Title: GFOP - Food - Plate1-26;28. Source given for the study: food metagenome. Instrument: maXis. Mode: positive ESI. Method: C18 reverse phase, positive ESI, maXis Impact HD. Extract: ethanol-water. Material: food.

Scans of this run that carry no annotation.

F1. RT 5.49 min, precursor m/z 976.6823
very strong, over 50%: m/z 120.0816,274.1398
strong, 15 to 50%: m/z 219.1517,421.3452,439.3587,455.3509
medium, 4 to 15%: m/z 86.0984,110.0696,121.0846,157.1335,199.1096,233.1632,275.1422,393.1903,411.1951,437.3390,440.3599,976.6813

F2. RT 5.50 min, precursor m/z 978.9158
very strong, over 50%: m/z 120.0814,274.1399
strong, 15 to 50%: m/z 976.1798
medium, 4 to 15%: m/z 70.0670,86.0978,110.0719,121.0851,157.1311,183.1515,199.1086,219.1509,275.1453,393.1896,411.1982,971.9124,976.4293,976.6830,978.9157

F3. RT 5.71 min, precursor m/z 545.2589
very strong, over 50%: m/z 279.0543,499.2363
strong, 15 to 50%: m/z 381.0717,423.0807,441.0930,497.0830,499.7380
medium, 4 to 15%: m/z 161.1385,189.1658,191.0416,200.0427,221.0491,249.0418,252.0399,423.3559,498.0818,500.2440,508.2374

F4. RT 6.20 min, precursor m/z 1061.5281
very strong, over 50%: m/z 1061.5259
strong, 15 to 50%: m/z 477.1209
medium, 4 to 15%: m/z 145.0500,423.3606,424.3714,478.1227
weak, up to 4%: m/z 127.0408,129.0520,147.0632,301.0863,405.3545,441.3756,567.4106,750.9361,768.4200,768.9235,912.4600,933.4563

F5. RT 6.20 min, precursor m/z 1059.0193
very strong, over 50%: m/z 423.3620,477.1193
strong, 15 to 50%: m/z 145.0496,424.3634
medium, 4 to 15%: m/z 85.0306,127.0419,129.0551,147.0652,203.1774,217.1931,230.2013,261.0926,405.3544,406.3582,415.1207,478.1223,567.4064,951.4829

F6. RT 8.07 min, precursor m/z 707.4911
very strong, over 50%: m/z 707.4937
medium, 4 to 15%: m/z 365.1046
weak, up to 4%: m/z 184.0756,366.1100

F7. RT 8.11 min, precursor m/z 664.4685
very strong, over 50%: m/z 622.0302,664.4694
strong, 15 to 50%: m/z 365.1045
medium, 4 to 15%: m/z 623.0443

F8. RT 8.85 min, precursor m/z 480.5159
very strong, over 50%: m/z 480.5138
strong, 15 to 50%: m/z 365.1054
medium, 4 to 15%: m/z 203.0551

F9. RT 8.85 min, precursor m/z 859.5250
very strong, over 50%: m/z 599.5038
strong, 15 to 50%: m/z 283.0190,600.5065
medium, 4 to 15%: m/z 263.2412,284.0258,337.2759,601.5136,856.5026

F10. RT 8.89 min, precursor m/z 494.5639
very strong, over 50%: m/z 494.5659
medium, 4 to 15%: m/z 365.1078

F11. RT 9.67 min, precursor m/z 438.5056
very strong, over 50%: m/z 438.5043
weak, up to 4%: m/z 184.0742

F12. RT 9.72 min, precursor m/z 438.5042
very strong, over 50%: m/z 438.5049
medium, 4 to 15%: m/z 184.0739

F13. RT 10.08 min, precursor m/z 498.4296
very strong, over 50%: m/z 498.4302
strong, 15 to 50%: m/z 495.5676
medium, 4 to 15%: m/z 232.1351,496.5763
weak, up to 4%: m/z 233.1398

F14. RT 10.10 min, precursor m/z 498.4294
very strong, over 50%: m/z 498.4324
strong, 15 to 50%: m/z 232.1340,495.5721
medium, 4 to 15%: m/z 495.5352,496.5730
weak, up to 4%: m/z 233.1418

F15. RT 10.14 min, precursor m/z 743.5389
very strong, over 50%: m/z 601.5183
strong, 15 to 50%: m/z 184.0746,306.2788,598.4916,599.4975,602.5260
medium, 4 to 15%: m/z 263.2389,265.2554,307.2868,308.2965,337.2745,597.4876,600.4974,603.5312,741.4408

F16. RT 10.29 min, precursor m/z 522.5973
very strong, over 50%: m/z 522.5975
medium, 4 to 15%: m/z 365.1091
weak, up to 4%: m/z 270.3138

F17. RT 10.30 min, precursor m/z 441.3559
very strong, over 50%: m/z 441.3550
medium, 4 to 15%: m/z 438.5025,439.5009

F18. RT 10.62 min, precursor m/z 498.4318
very strong, over 50%: m/z 498.4311
medium, 4 to 15%: m/z 232.1322,495.5327
weak, up to 4%: m/z 233.1385,496.5277,496.5557

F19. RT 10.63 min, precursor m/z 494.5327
very strong, over 50%: m/z 494.5306
strong, 15 to 50%: m/z 187.0366,232.1337
medium, 4 to 15%: m/z 233.1367,242.2465,270.2806,453.3336
weak, up to 4%: m/z 188.0390,454.3374

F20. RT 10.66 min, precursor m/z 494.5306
very strong, over 50%: m/z 494.5301
strong, 15 to 50%: m/z 232.1323
medium, 4 to 15%: m/z 187.0372
weak, up to 4%: m/z 233.1331,242.2500,256.2664,270.2786,336.8015,381.8046,426.7953,453.3372,454.3457

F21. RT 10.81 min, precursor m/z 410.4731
very strong, over 50%: m/z 410.4742

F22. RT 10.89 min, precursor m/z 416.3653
very strong, over 50%: m/z 151.0764
strong, 15 to 50%: m/z 152.0814,177.0916,191.1095,416.3644
medium, 4 to 15%: m/z 150.0683,413.3268,414.2950,414.3340

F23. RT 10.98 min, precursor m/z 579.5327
very strong, over 50%: m/z 579.5343
medium, 4 to 15%: m/z 95.0868,109.1017,123.1150,239.2390,267.2641,282.2798

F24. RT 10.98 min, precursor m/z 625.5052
very strong, over 50%: m/z 622.0291
strong, 15 to 50%: m/z 623.0319
medium, 4 to 15%: m/z 477.9908,540.0057,558.0165

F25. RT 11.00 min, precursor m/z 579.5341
very strong, over 50%: m/z 579.5346
medium, 4 to 15%: m/z 81.0677,85.1026,95.0861,97.1008,109.1022,113.1333,123.1179,239.2342,267.2680,282.2814
weak, up to 4%: m/z 137.1365,151.1456,576.5833

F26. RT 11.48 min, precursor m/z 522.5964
very strong, over 50%: m/z 522.5973
medium, 4 to 15%: m/z 381.3303

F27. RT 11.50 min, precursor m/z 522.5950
very strong, over 50%: m/z 522.5986
medium, 4 to 15%: m/z 144.0824,381.3349,520.5110,520.5701

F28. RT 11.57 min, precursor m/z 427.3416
very strong, over 50%: m/z 427.3399
medium, 4 to 15%: m/z 203.0551,365.1089,425.2946

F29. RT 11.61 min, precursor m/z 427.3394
very strong, over 50%: m/z 427.3397
medium, 4 to 15%: m/z 203.0534,365.1071,425.2287

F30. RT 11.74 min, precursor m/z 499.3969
very strong, over 50%: m/z 499.3968
medium, 4 to 15%: m/z 203.0528,365.1051
weak, up to 4%: m/z 365.0643

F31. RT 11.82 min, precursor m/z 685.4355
very strong, over 50%: m/z 685.4361

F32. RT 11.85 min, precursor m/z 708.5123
very strong, over 50%: m/z 495.2671,551.3307,607.3906,663.4549
strong, 15 to 50%: m/z 365.1064,496.2675,552.3344,608.3939,664.4562
medium, 4 to 15%: m/z 135.0031,439.2078,553.3356,609.3890,609.4191,686.1175,705.8036

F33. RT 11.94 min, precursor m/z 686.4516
very strong, over 50%: m/z 686.4589
medium, 4 to 15%: m/z 394.2439,452.2887,481.8150,671.1196,671.4558

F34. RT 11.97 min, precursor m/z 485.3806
very strong, over 50%: m/z 485.3810
medium, 4 to 15%: m/z 135.0025

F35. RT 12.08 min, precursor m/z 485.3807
very strong, over 50%: m/z 485.3827
weak, up to 4%: m/z 485.3100

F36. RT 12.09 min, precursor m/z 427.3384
very strong, over 50%: m/z 427.3395
medium, 4 to 15%: m/z 424.4840

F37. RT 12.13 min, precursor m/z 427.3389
very strong, over 50%: m/z 427.3399
medium, 4 to 15%: m/z 424.4852,425.4839

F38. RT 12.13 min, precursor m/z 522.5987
very strong, over 50%: m/z 522.5979

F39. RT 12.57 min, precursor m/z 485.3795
very strong, over 50%: m/z 485.3810

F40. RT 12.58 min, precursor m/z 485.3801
very strong, over 50%: m/z 485.3805

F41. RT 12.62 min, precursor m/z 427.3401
very strong, over 50%: m/z 427.3404
medium, 4 to 15%: m/z 425.2894

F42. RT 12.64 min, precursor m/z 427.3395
very strong, over 50%: m/z 427.3397

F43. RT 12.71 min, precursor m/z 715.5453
very strong, over 50%: m/z 647.5607,648.5566
medium, 4 to 15%: m/z 577.5137,649.5634,713.5671

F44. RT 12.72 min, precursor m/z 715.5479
very strong, over 50%: m/z 647.5583,648.5635
medium, 4 to 15%: m/z 90.9774,329.2458,577.5240,649.5659,713.3726,713.5698

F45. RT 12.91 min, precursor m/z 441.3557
very strong, over 50%: m/z 441.3554
medium, 4 to 15%: m/z 438.5006,439.5050

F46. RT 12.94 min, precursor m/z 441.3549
very strong, over 50%: m/z 441.3552
medium, 4 to 15%: m/z 438.5034,439.5114
